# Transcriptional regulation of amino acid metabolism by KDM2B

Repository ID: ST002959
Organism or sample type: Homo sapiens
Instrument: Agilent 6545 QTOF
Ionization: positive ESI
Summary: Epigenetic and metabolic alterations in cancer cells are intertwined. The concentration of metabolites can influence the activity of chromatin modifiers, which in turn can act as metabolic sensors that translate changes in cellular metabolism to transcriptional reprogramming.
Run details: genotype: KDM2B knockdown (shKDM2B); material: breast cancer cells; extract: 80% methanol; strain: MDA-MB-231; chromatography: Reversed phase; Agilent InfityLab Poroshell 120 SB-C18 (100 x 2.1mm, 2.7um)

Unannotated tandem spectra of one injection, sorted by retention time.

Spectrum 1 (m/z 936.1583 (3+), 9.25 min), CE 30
266.163 100
310.114 71
336.133 88
354.139 97
482.236 78
822.067 69
822.422 64
1097.566 74
1163.124 71
1163.606 74

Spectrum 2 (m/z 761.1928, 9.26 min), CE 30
130.049 24
160.043 12
176.071 18
177.033 32
217.064 17
231.044 44
235.022 21
295.074 14
298.053 100
527.121 12

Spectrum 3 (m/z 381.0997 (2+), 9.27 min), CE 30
114.038 13
160.043 100
174.059 18
177.033 10
217.064 19
231.044 12
245.058 42
298.053 16
307.112 8
309.128 11

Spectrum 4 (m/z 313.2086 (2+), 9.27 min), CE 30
80.055 18
86.097 52
89.060 100
91.055 10
102.068 13
124.081 12
133.086 68
146.094 7
177.113 22
242.152 11

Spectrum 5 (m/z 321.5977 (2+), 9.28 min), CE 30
76.022 9
91.055 16
114.038 23
160.043 100
162.022 10
179.049 16
217.063 13
218.059 26
233.059 20
336.100 14

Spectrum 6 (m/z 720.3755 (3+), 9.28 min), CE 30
311.122 100
313.152 28
589.845 17
710.392 26
710.897 19
745.919 21
1150.667 31
1151.667 18
1178.675 58
1179.672 34

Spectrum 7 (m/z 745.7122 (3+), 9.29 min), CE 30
272.088 59
290.099 73
295.131 100
385.137 52
403.141 61
935.995 53
957.010 77
957.521 54
971.005 63
971.518 57

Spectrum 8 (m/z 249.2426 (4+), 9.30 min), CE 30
140.144 100
141.147 10
161.097 11
204.140 8
302.280 11
358.341 16
464.417 30
465.425 8
576.544 19
603.561 7

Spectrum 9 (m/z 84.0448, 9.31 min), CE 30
55.055 22
56.050 21
67.055 1
71.952 1
84.045 100

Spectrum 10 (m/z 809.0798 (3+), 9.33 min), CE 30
199.181 36
212.103 42
216.099 39
269.125 33
276.134 100
277.115 66
445.285 34
804.477 38
917.557 54
1030.645 33

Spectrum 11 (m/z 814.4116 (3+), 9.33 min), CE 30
199.181 26
212.103 36
216.096 25
276.134 100
277.121 63
313.152 25
459.287 30
789.434 33
917.562 25
1030.645 35

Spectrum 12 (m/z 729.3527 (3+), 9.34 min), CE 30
166.085 100
201.087 54
242.152 40
272.089 73
290.099 97
357.181 44
385.132 61
403.145 61
778.917 38
944.998 40

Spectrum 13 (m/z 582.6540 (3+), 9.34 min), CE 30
227.102 27
603.322 30
624.348 28
638.340 44
737.397 59
737.891 85
751.380 100
751.889 59
752.398 40
1396.095 27

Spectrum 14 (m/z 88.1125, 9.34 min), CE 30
56.050 5
60.082 3
69.071 3
70.066 100
72.082 3
72.999 10

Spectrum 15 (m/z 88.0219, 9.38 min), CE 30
56.050 4
69.071 8
70.066 100
72.999 10

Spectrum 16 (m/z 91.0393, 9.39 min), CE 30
58.034 6
59.031 59
65.039 6
70.066 9
72.082 100
73.046 33
77.041 31
86.021 4

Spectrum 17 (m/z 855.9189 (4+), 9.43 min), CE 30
344.185 29
912.443 22
931.127 39
931.451 22
963.817 26
1021.170 23
1026.511 83
1026.827 87
1027.166 100
1027.507 64

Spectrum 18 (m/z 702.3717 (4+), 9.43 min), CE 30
198.537 73
211.676 71
239.114 97
482.238 100
594.110 84
1503.656 87

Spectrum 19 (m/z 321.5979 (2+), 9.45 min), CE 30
76.022 10
91.055 12
114.038 23
160.043 100
162.022 11
179.049 18
217.064 12
218.059 30
233.059 19
336.100 13

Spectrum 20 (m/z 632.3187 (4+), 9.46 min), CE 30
628.333 44
636.310 50
641.811 47
665.337 100
681.008 48
692.859 44
726.372 63
726.708 49
765.405 44
1114.557 41

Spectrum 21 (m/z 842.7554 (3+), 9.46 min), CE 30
627.809 35
628.295 33
636.306 50
636.813 33
665.340 40
956.499 32
1027.542 27
1114.556 100
1115.577 62
1227.662 35

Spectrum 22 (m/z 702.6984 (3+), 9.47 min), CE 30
166.086 100
201.088 35
237.124 30
272.088 51
290.099 65
385.137 37
403.140 30
1106.586 30
1235.664 38
1363.726 40

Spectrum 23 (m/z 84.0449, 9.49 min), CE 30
55.055 20
56.050 19
84.045 100

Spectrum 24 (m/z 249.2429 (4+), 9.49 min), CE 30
70.081 15
140.144 100
141.147 10
161.097 19
204.137 9
302.280 18
358.343 18
464.417 28
490.426 8
576.545 22

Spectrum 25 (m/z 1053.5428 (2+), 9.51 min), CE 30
290.099 58
385.136 57
403.143 100
516.236 59
864.458 44
1053.552 65
1235.653 62
1363.712 90
1364.717 71
1462.810 50

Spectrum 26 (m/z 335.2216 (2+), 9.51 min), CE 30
70.432 8
80.055 16
89.060 100
102.068 24
116.071 11
124.081 14
133.086 79
177.113 21
217.064 51
220.042 21

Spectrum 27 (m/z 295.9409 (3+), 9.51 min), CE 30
140.144 100
141.147 9
236.879 17
250.895 9
254.888 11
268.903 14
364.837 10
477.402 10
557.505 6
589.525 13

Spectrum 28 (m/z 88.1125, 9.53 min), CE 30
56.050 5
69.071 3
70.066 100
72.045 4
72.999 12

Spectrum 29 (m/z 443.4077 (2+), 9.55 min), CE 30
140.144 100
141.147 7
463.384 4
584.504 6
602.523 8
696.631 7
697.641 5
714.658 13
715.651 6
746.684 7

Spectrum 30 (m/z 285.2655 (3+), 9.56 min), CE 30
70.025 12
123.080 5
140.144 100
141.147 9
357.828 12
358.330 6
445.374 9
463.385 9
557.493 8
575.512 13

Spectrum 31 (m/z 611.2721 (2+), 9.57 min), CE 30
86.097 100
110.072 16
143.117 15
171.113 25
228.134 45
253.092 12
299.173 10
313.225 11
505.205 17
608.215 11

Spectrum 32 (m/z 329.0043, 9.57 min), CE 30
70.045 7
75.027 3
98.984 100
123.080 3
169.087 3
174.993 8
176.990 4
197.081 4

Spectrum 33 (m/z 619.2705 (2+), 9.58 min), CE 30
86.097 100
110.072 10
143.117 11
171.113 19
228.135 35
299.174 9
313.225 10
505.204 10
679.243 10
1060.429 10

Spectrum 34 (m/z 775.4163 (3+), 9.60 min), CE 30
225.122 70
859.423 75
864.917 43
920.965 69
921.472 67
985.014 71
985.517 100
986.014 48
1041.557 50
1042.067 48

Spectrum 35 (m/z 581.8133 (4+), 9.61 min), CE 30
225.123 97
243.134 43
415.209 38
627.350 62
627.673 100
628.019 34
684.393 27
784.409 33
847.953 34
909.496 34

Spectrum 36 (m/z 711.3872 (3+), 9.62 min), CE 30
183.077 79
186.125 65
200.104 100
242.148 43
341.147 45
455.216 40
472.238 70
731.901 39
906.486 41
1104.600 54

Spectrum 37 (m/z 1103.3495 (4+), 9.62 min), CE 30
1219.187 81
1219.705 100
1220.185 79
1220.665 37
1317.276 39
1317.767 45
1318.262 35
1437.306 33
1437.823 37
1535.399 31

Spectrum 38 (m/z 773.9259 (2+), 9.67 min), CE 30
120.081 79
191.103 66
219.112 100
230.115 51
594.399 56
723.449 48
842.476 33
941.528 77
942.551 38
1040.602 47

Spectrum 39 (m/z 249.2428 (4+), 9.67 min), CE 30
140.144 100
141.147 10
161.097 16
204.140 17
302.280 8
358.343 15
464.419 27
465.416 8
576.545 12
577.544 8

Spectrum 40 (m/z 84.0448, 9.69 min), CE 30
53.039 1
55.055 23
56.050 22
71.952 1
84.045 100

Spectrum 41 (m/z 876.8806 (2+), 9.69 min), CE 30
129.103 46
175.107 77
227.067 49
284.088 30
289.150 38
454.195 100
714.345 42
797.383 32
1104.428 32
1232.576 52

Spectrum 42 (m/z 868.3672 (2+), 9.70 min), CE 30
120.080 35
175.108 96
227.067 72
231.098 37
282.145 30
289.150 35
454.194 100
686.350 33
714.345 32
797.383 38

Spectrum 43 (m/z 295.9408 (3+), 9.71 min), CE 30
70.226 10
140.144 100
141.147 9
236.878 21
250.894 18
254.888 21
268.903 16
477.403 10
557.493 9
589.522 11

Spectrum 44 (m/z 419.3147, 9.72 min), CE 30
57.071 41
71.086 100
72.090 3
85.102 53
149.023 78
150.027 4
167.033 3
169.087 3

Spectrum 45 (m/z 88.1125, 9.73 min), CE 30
56.050 5
60.082 3
70.066 100
72.082 4
72.999 12

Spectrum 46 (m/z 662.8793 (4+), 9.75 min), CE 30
245.186 35
262.117 36
366.210 41
552.791 38
609.825 52
610.325 38
731.412 100
759.411 100
760.408 32
887.530 37

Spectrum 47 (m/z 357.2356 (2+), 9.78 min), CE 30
73.029 7
80.055 18
86.097 7
89.061 100
102.068 18
124.081 13
133.087 67
155.099 9
177.113 22
263.019 9

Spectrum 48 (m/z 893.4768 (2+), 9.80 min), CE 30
185.165 48
270.107 52
389.185 49
417.182 33
1123.647 100
1124.646 54
1145.613 52
1146.604 29
1151.637 62
1152.634 32

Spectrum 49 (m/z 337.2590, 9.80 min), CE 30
292.201 100
293.208 10

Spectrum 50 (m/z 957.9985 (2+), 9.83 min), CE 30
185.164 39
235.094 36
270.108 39
389.184 42
1123.639 100
1124.645 51
1151.673 73
1152.670 35
1274.624 67
1275.660 35

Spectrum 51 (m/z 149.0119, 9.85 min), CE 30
84.961 100
90.948 18
105.034 84
105.935 21
111.023 20

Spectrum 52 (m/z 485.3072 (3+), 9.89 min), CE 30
129.102 35
199.181 23
556.346 20
575.352 17
589.364 63
590.365 26
688.443 100
689.430 33
801.520 18
898.566 18

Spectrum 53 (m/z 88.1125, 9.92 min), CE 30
56.050 4
60.082 3
69.071 3
70.066 100
72.045 4
72.999 11

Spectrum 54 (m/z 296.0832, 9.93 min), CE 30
58.066 12
140.144 5
237.034 8
255.046 3
278.073 100
279.079 5
296.086 55

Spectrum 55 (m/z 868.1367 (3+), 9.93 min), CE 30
230.114 100
242.151 45
341.146 62
358.169 77
472.239 90
1005.562 45
1104.633 55
1105.605 43
1575.841 37
1576.863 33

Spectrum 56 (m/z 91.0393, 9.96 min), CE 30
58.034 10
59.031 56
64.903 4
70.066 9
72.082 100
73.046 32
74.995 5
77.041 29

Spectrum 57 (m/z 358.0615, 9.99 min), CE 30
154.996 4
261.023 8
262.026 21
263.017 100
264.019 27
273.089 3
274.097 6
275.098 4
276.105 3
358.066 22

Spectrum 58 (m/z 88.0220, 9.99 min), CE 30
56.050 5
69.071 8
70.066 100
72.999 12

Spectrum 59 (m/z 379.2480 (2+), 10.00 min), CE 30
73.030 7
80.055 17
87.044 9
89.060 100
102.068 15
124.081 11
133.086 70
146.094 6
155.098 9
177.113 20

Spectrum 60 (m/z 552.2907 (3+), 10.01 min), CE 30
120.081 100
129.101 16
209.140 8
233.165 33
237.135 20
251.151 8
269.162 42
270.162 7
931.429 9
1126.547 8

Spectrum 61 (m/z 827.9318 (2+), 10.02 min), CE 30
120.081 31
129.103 89
233.164 36
237.135 31
251.151 22
269.163 100
488.322 26
800.320 21
899.379 30
1167.546 26

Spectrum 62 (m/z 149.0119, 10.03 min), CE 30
50.990 17
57.032 22
84.960 100
105.935 23
111.023 22

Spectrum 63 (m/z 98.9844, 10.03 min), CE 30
55.055 1
58.029 1
70.066 1
71.050 1
81.071 1
83.086 1
98.985 100

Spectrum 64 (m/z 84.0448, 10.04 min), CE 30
55.055 28
56.050 21
84.045 100

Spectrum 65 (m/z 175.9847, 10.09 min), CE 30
84.960 9
88.022 100
114.957 19
115.964 13
116.972 9
117.980 18
130.033 83
131.036 5
132.967 6
161.969 4

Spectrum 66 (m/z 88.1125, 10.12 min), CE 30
56.050 5
69.071 3
70.066 100
72.045 4
72.999 11

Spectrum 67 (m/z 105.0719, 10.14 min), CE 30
53.039 11
60.082 33
72.938 15
73.046 26
79.055 15
91.057 38
103.055 19
105.070 100

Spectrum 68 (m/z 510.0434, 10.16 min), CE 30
186.980 22
217.042 22
222.981 37
240.990 70
260.024 25
284.061 59
285.067 29
289.029 100
300.958 21
307.035 25

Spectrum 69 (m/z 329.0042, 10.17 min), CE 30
98.985 100
174.993 10
176.990 5

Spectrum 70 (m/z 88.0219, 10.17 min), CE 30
56.050 4
69.071 9
70.066 100
72.999 11

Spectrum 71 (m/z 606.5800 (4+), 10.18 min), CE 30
199.181 33
225.122 30
229.118 56
235.108 31
243.134 31
330.183 100
348.193 60
627.333 24
627.676 28
679.041 25

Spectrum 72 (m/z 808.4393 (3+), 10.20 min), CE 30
225.123 100
229.118 83
243.134 64
914.459 49
958.504 71
970.521 49
971.009 75
1034.547 67
1035.052 50
1091.078 50

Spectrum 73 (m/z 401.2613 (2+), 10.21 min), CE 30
70.468 7
73.029 8
80.055 17
87.045 7
89.061 100
102.068 21
124.081 14
133.086 65
155.099 8
177.111 18

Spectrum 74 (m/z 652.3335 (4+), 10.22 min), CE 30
518.280 63
519.277 41
554.261 68
562.774 62
631.662 34
677.349 44
677.684 35
678.018 100
864.466 37
1211.588 40

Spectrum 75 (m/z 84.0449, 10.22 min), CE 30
53.040 1
55.055 27
56.050 20
56.966 1
67.055 1
71.952 1
84.045 100

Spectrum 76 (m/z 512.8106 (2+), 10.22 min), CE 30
86.097 100
148.060 45
261.146 34
540.359 25
568.362 65
569.352 18
736.493 69
737.482 22
764.486 54
849.548 18

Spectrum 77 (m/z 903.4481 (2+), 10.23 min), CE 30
129.103 100
337.224 20
355.235 21
1277.605 39
1278.607 27
1364.627 15
1365.634 19
1451.678 62
1452.676 36
1564.744 17

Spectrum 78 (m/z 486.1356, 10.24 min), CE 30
70.055 7
114.038 6
120.081 7
122.028 15
134.028 12
148.075 10
160.043 100
176.071 54
217.063 17
335.109 6

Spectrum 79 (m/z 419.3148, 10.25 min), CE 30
57.071 43
70.104 4
71.086 100
85.102 51
149.023 84
150.027 4
167.033 3

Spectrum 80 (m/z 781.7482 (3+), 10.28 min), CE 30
203.140 42
293.113 69
589.834 42
710.396 41
745.922 42
868.450 100
868.968 55
1150.668 44
1178.675 69
1179.673 40

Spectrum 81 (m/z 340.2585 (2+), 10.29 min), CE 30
114.091 100
115.095 5
209.166 11
226.193 6
322.249 10
331.254 6
435.331 12
436.313 9
453.341 11
566.428 12

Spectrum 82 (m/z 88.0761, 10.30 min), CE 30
56.050 1
69.071 2
70.066 26
72.999 3
88.076 100

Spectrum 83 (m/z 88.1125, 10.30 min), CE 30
56.050 5
70.066 100
72.082 3
72.999 11

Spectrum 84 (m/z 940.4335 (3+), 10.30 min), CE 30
944.443 33
1001.976 100
1002.457 90
1002.967 62
1116.037 47
1116.534 54
1117.027 37
1202.040 33
1202.560 36
1295.107 27

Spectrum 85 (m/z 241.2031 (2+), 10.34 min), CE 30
58.066 100
81.071 17
84.081 8
113.060 7
123.118 38
140.144 13
183.103 7
241.203 41
342.261 85
343.266 18

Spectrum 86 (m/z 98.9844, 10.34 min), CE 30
58.066 1
69.034 1
71.050 1
80.975 1
83.086 1
98.985 100

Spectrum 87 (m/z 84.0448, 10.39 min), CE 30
55.055 26
56.050 23
84.045 100

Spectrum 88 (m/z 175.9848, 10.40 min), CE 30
84.960 7
88.022 100
114.957 18
115.964 11
116.972 9
117.980 19
130.033 82
131.036 5
132.967 7
161.969 5

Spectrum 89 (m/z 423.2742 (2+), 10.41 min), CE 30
80.055 11
87.044 11
89.060 100
97.065 5
102.068 13
124.081 10
133.086 70
146.094 5
155.099 10
177.113 25

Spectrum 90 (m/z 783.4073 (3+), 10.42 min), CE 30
197.129 40
243.134 100
290.099 43
385.137 37
403.142 51
516.236 41
957.003 32
957.518 35
971.005 58
971.496 50

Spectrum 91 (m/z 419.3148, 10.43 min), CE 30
57.071 47
70.102 4
71.086 100
85.102 54
149.023 81
150.027 4

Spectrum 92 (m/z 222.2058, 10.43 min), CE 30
58.066 41
95.086 23
119.050 34
123.080 26
149.023 81
177.126 100
178.124 84

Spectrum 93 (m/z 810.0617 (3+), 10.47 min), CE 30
197.128 26
201.087 28
243.133 100
277.116 30
290.099 47
303.139 45
385.132 34
403.145 44
914.485 28
1035.526 28

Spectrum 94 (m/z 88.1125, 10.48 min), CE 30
56.050 4
60.082 3
69.071 3
70.066 100
72.082 3
72.999 10

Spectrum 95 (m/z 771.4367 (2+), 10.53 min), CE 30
169.133 98
197.128 99
302.170 100
931.487 37
1002.562 57
1003.585 29
1030.563 53
1212.728 87
1213.730 53
1240.723 45

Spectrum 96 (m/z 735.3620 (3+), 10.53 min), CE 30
209.092 64
216.096 65
226.118 76
229.118 60
246.146 57
359.155 55
814.398 100
1211.588 54
1341.685 93
1342.710 58

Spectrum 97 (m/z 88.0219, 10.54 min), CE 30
56.050 4
69.071 7
70.066 100
72.999 9

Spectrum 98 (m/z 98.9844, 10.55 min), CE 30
55.055 1
70.066 1
71.050 1
83.086 1
98.985 100

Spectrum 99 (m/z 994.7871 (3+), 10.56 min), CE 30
686.379 36
1001.973 100
1002.457 96
1002.966 63
1116.040 36
1116.531 63
1117.032 37
1202.559 46
1203.060 34
1295.116 49

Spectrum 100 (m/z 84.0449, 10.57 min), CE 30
55.055 24
56.050 21
71.952 1
84.045 100

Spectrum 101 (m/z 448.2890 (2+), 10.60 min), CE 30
70.066 100
86.097 42
132.102 20
169.133 20
197.129 12
455.271 18
540.360 24
568.351 79
569.355 19
736.491 19

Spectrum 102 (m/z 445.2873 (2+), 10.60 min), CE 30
73.029 5
80.055 12
87.045 10
89.060 100
102.068 14
124.081 12
133.086 73
146.094 8
155.099 8
177.113 19

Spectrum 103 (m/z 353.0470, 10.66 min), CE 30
91.054 1
123.080 1
166.118 1
174.057 1
204.065 2
353.049 100

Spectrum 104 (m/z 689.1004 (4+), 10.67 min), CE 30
627.810 37
636.310 58
636.813 41
641.795 51
656.827 34
665.339 79
666.350 43
726.374 43
726.710 100
727.043 36

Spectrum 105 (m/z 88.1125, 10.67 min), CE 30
56.050 5
69.071 3
70.066 100
72.082 4
72.999 12

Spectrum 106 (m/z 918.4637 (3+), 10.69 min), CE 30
627.795 55
628.303 38
636.308 88
636.813 47
665.336 85
908.456 51
1183.641 51
1254.662 33
1341.694 100
1342.714 66

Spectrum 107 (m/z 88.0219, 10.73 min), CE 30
56.050 4
60.082 3
69.071 9
70.066 100
72.999 10

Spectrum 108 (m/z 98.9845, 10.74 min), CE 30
55.055 1
70.066 1
71.050 1
80.975 1
83.086 1
87.072 1
98.985 100

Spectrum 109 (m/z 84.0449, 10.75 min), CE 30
55.055 22
56.050 21
71.953 1
84.045 100

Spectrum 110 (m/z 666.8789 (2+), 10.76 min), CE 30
129.102 47
185.128 23
204.134 29
242.152 100
285.190 22
313.188 58
315.132 28
407.153 20
478.197 25
794.409 30

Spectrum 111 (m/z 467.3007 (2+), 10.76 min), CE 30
80.055 12
87.045 11
89.060 100
90.064 4
102.068 14
124.081 12
133.086 80
146.094 7
155.099 11
177.113 23

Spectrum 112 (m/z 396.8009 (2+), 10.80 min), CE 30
114.092 100
209.166 12
228.160 12
322.247 12
387.799 15
435.332 12
453.340 11
549.405 8
566.427 14
679.512 8

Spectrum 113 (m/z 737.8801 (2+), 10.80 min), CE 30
201.122 85
229.118 90
300.157 57
775.449 100
776.454 40
961.509 43
962.525 18
1076.541 50
1077.548 24
1175.573 16

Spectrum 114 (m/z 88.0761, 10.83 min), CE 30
56.050 1
69.071 1
70.066 27
72.999 3
88.076 100

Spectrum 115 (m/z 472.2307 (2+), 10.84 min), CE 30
70.066 13
76.022 31
86.097 100
90.056 22
114.055 14
183.150 7
314.116 7
326.168 23
454.232 21
525.270 14

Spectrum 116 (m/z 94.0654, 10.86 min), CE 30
53.039 6
61.029 4
67.055 5
80.926 2
91.055 3
94.066 100

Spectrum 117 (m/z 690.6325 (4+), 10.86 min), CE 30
298.141 48
780.920 42
781.438 52
796.396 100
797.404 32
895.452 59
1008.568 52
1164.631 66
1263.731 33
1561.808 29

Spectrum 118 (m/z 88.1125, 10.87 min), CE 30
56.050 5
70.066 100
72.999 11
